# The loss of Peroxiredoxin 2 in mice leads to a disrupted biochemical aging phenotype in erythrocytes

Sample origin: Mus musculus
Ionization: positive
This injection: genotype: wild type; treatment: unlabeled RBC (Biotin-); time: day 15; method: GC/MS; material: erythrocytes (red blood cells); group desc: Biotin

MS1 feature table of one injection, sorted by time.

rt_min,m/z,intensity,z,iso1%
6.19,86.0,6.6e4,-,-
6.19,277.8,6.2e4,-,-
6.20,268.0,2.7e5,-,-
6.20,197.1,2.5e5,1,13
6.20,175.1,2.4e5,-,-
6.20,102.1,2.3e5,-,-
6.20,79.1,2.3e5,-,-
6.20,289.4,2.0e5,-,-
6.20,164.1,1.9e5,-,-
6.20,176.2,1.9e5,-,-
6.20,89.7,1.9e5,-,-
6.20,288.6,1.8e5,-,-
6.20,129.2,1.7e5,-,-
6.20,51.1,1.7e5,-,-
6.20,308.1,1.7e5,-,-
6.20,165.9,1.7e5,-,-
6.20,126.1,1.6e5,-,-
6.20,66.0,1.5e5,-,-
6.20,88.2,1.4e5,-,-
6.20,286.9,1.4e5,-,-
6.20,186.8,1.4e5,-,-
6.20,304.9,1.4e5,-,-
6.20,238.1,1.3e5,-,-
6.20,63.1,1.3e5,-,-
6.20,219.9,1.2e5,-,-
6.20,202.4,1.2e5,-,-
6.20,95.8,1.1e5,-,-
6.20,305.9,1.0e5,-,-
6.20,265.5,9.9e4,-,-
6.20,277.3,9.8e4,-,-
6.20,52.0,9.5e4,-,-
6.20,84.1,9.5e4,-,-
6.20,108.9,9.0e4,-,-
6.20,279.3,8.6e4,-,-
6.20,175.6,8.1e4,-,-
6.20,62.2,8.0e4,-,-
6.20,159.2,7.9e4,-,-
6.20,54.2,7.8e4,-,-
6.20,171.1,7.2e4,-,-
6.20,110.3,6.9e4,-,-
